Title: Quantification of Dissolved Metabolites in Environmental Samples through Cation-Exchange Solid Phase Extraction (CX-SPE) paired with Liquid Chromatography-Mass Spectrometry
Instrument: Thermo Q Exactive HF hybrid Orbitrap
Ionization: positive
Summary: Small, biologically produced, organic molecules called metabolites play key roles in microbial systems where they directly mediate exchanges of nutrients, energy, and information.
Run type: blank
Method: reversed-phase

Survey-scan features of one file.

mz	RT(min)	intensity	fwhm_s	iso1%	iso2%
201.089	2.95	2.9e5	5	11	-
347.241	2.95	2.5e5	4	17	-
119.054	2.95	2.0e5	4	-	-
142.123	2.95	1.7e5	5	-	-
204.054	2.95	1.2e5	4	-	-
207.585	2.95	1.1e5	4	-	-
169.122	2.95	8.7e4	10	-	-
169.141	2.95	6.1e4	3	-	-
162.584	2.95	5.9e4	3	-	-
145.122	2.95	3.4e5	5	10	-
263.058	2.95	1.7e5	4	-	-
229.122	2.95	1.4e5	4	-	-
273.955	2.95	7.9e4	145	-	-
162.594	2.95	6.8e4	4	-	-
163.674	2.95	6.4e4	3	-	-
121.557	2.96	3.0e5	4	-	-
142.572	2.96	1.5e5	5	-	-
145.017	2.96	1.3e5	4	-	-
233.097	2.96	1.2e5	4	-	-
202.016	2.96	1.2e5	3	-	-
130.086	2.96	1.2e5	5	-	-
288.112	2.96	1.1e5	4	-	-
231.108	2.96	1.1e5	4	-	-
262.238	2.96	8.9e4	5	-	-
237.057	2.96	6.2e4	4	-	-
396.313	2.96	5.6e4	4	-	-
134.081	2.96	5.1e4	4	-	-
171.102	2.97	8.1e4	9	-	-
211.144	2.97	3.5e5	4	10	-
110.522	2.98	1.3e5	7	-	-
222.975	2.98	6.8e4	7	-	-
151.091	2.99	8.1e4	2	-	-
99.014	3.00	7.4e4	3	-	-
133.968	3.01	9.3e4	168	-	-
135.117	3.02	5.2e4	8	-	-
151.092	3.03	2.1e5	4	-	-
153.127	3.03	5.9e4	6	-	-
197.097	3.03	2.3e5	4	-	-
174.149	3.04	6.6e4	4	-	-
275.064	3.04	5.7e4	5	-	-
99.014	3.04	8.2e4	3	-	-
137.133	3.04	7.4e4	5	-	-
218.073	3.04	7.4e4	5	-	-
178.080	3.04	7.2e4	4	-	-
101.060	3.05	1.7e5	5	-	-
158.549	3.05	8.6e4	5	-	-
129.055	3.05	1.7e5	4	-	-
207.159	3.05	1.5e5	10	-	-
161.081	3.05	6.2e4	3	-	-
252.217	3.06	1.2e5	10	-	-
208.133	3.07	1.2e5	5	-	-
229.141	3.07	1.3e5	11	-	-
177.055	3.08	2.0e5	48	-	-
189.066	3.08	1.1e5	6	-	-
95.086	3.09	2.6e5	5	-	-
119.049	3.09	6.3e4	5	-	-
110.522	3.09	1.3e5	8	-	-
99.014	3.09	7.5e4	2	-	-
214.904	3.10	5.9e4	2	-	-
143.107	3.11	2.2e5	6	-	-
232.154	3.11	1.2e5	5	-	-
125.096	3.13	1.3e5	6	-	-
214.051	3.13	7.8e4	5	-	-
99.014	3.13	7.6e4	3	-	-
134.060	3.15	1.7e5	4	12	-
147.044	3.16	1.0e5	5	-	-
113.096	3.16	6.6e4	5	-	-
260.151	3.18	1.1e5	50	-	-
99.014	3.18	7.9e4	2	-	-
292.100	3.19	5.6e4	4	-	-
99.014	3.20	8.1e4	3	-	-
120.056	3.20	5.5e4	4	-	-
200.071	3.21	9.4e4	5	-	-
171.102	3.21	5.4e4	17	-	-
136.076	3.22	2.0e5	5	-	-
129.128	3.22	1.4e5	4	-	-
111.117	3.22	6.7e4	4	-	-
214.253	3.23	5.7e4	4	-	-
214.902	3.25	6.5e4	3	-	-
99.014	3.26	6.1e4	1	-	-
111.021	3.27	2.4e5	22	-	-
214.904	3.27	7.0e4	4	-	-
188.563	3.28	2.2e5	3	-	-
138.091	3.28	2.5e5	10	10	-
190.123	3.28	1.4e5	4	-	-
139.092	3.29	5.9e4	5	-	-
99.014	3.30	9.0e4	3	-	-
138.085	3.30	6.3e4	4	-	-
170.118	3.32	5.7e4	4	-	-
214.904	3.32	8.0e4	4	-	-
213.280	3.33	7.7e4	7	-	-
183.989	3.33	6.6e4	46	-	-
99.014	3.33	6.3e4	2	-	-
329.040	3.33	6.0e4	22	-	-
200.071	3.34	9.9e4	7	-	-
179.037	3.35	1.8e5	376	-	-
136.100	3.35	5.6e4	4	-	-
138.055	3.36	1.2e5	6	-	-
157.047	3.36	3.1e5	96	-	-
188.564	3.38	2.3e5	7	-	-
130.123	3.39	3.8e5	6	9	-
301.137	3.40	1.1e5	7	-	-
102.533	3.42	1.0e5	23	-	-
188.564	3.44	2.5e5	4	-	-
213.280	3.45	6.8e4	7	-	-
99.014	3.45	6.7e4	2	-	-
135.117	3.50	1.2e5	5	-	-
93.070	3.50	5.8e4	5	-	-
99.014	3.50	8.6e4	19	-	-
151.075	3.50	7.1e4	6	-	-
107.086	3.51	1.0e5	7	-	-
127.112	3.52	1.0e5	4	-	-
163.039	3.52	9.4e4	7	-	-
152.570	3.53	8.0e4	4	-	-
286.096	3.53	5.7e4	4	-	-
171.102	3.53	5.4e4	24	-	-
135.044	3.54	3.2e5	5	8	-
125.096	3.54	2.8e5	4	-	-
168.565	3.54	8.2e4	13	-	-
221.060	3.54	8.1e4	5	-	-
273.167	3.55	1.6e5	9	14	-
251.186	3.55	1.4e5	9	-	-
207.044	3.55	7.2e4	4	-	-
210.538	3.56	2.2e5	3	18	-
219.543	3.56	1.4e5	3	-	-
157.086	3.56	1.2e5	4	-	-
254.070	3.56	1.1e5	4	-	-
148.052	3.56	9.1e4	4	-	-
99.532	3.56	3.3e5	203	-	-
231.051	3.56	1.8e5	3	34	-
175.097	3.56	9.2e4	4	-	-
214.903	3.56	6.3e4	8	-	-
157.134	3.57	1.7e5	5	-	-
150.091	3.57	8.8e4	5	-	-
338.025	3.57	6.5e4	4	-	-
141.091	3.57	1.5e5	7	-	-
222.974	3.57	5.6e4	10	-	-
243.044	3.58	1.6e5	5	16	-
220.028	3.58	6.0e4	4	-	-
188.563	3.58	2.5e5	6	-	-
115.964	3.58	1.1e5	99	-	-
202.144	3.58	6.1e4	5	-	-
302.076	3.59	1.2e5	1	-	-
188.563	3.60	2.7e5	2	-	-
102.533	3.62	9.5e4	9	-	-
189.066	3.63	1.1e5	5	-	-
432.281	3.63	3.1e5	4	18	-
136.076	3.63	1.2e5	6	-	-
203.045	3.63	7.7e4	3	-	-
165.091	3.63	7.2e4	6	-	-
437.236	3.64	1.7e5	5	-	-
214.904	3.65	6.9e4	5	-	-
188.564	3.66	2.9e5	5	-	-
102.533	3.66	1.2e5	2	-	-
204.139	3.69	6.3e4	4	-	-
111.044	3.71	7.4e4	5	-	-
446.260	3.71	6.2e4	5	-	-
173.081	3.72	3.5e5	4	11	-
214.110	3.72	1.0e5	3	-	-
155.070	3.72	9.9e4	4	-	-
124.076	3.74	6.1e4	6	-	-
188.564	3.74	2.7e5	2	-	-
102.533	3.75	1.2e5	7	-	-
183.988	3.75	5.6e4	5	-	-
200.071	3.75	6.4e4	4	-	-
213.280	3.77	7.1e4	5	-	-
214.904	3.77	6.9e4	5	-	-
214.069	3.79	1.1e5	3	-	-
199.131	3.79	1.2e5	6	-	-
188.564	3.80	2.9e5	2	-	-
177.149	3.80	1.6e5	6	-	-
222.207	3.80	1.0e5	6	-	-
121.065	3.80	2.0e5	6	11	-
167.087	3.82	7.1e4	5	-	-
195.081	3.82	5.5e4	4	-	-
316.064	3.83	6.9e4	3	-	-
213.092	3.83	6.5e4	5	-	-
188.564	3.85	2.8e5	3	-	-
159.065	3.85	2.2e5	3	-	-
237.091	3.85	1.4e5	4	-	-
151.092	3.85	5.7e4	6	-	-
264.144	3.85	1.2e5	3	-	-
241.069	3.85	1.0e5	3	-	-
194.115	3.85	7.7e4	8	-	-
236.113	3.86	3.4e5	3	12	-
322.051	3.86	1.1e5	3	-	-
172.133	3.87	2.7e5	9	-	-
172.556	3.87	8.4e4	4	-	-
131.107	3.87	2.7e5	4	-	-
217.191	3.87	9.4e4	8	-	-
140.011	3.88	3.3e5	4	-	-
162.055	3.88	3.2e5	4	13	-
246.087	3.88	7.0e4	3	-	-
170.118	3.88	3.6e5	4	11	-
142.123	3.89	1.3e5	4	-	-
233.186	3.89	8.6e4	4	-	-
124.112	3.89	8.0e4	3	-	-
185.117	3.89	5.5e4	6	-	-
188.128	3.89	2.1e5	3	-	-
167.107	3.89	1.3e5	6	-	-
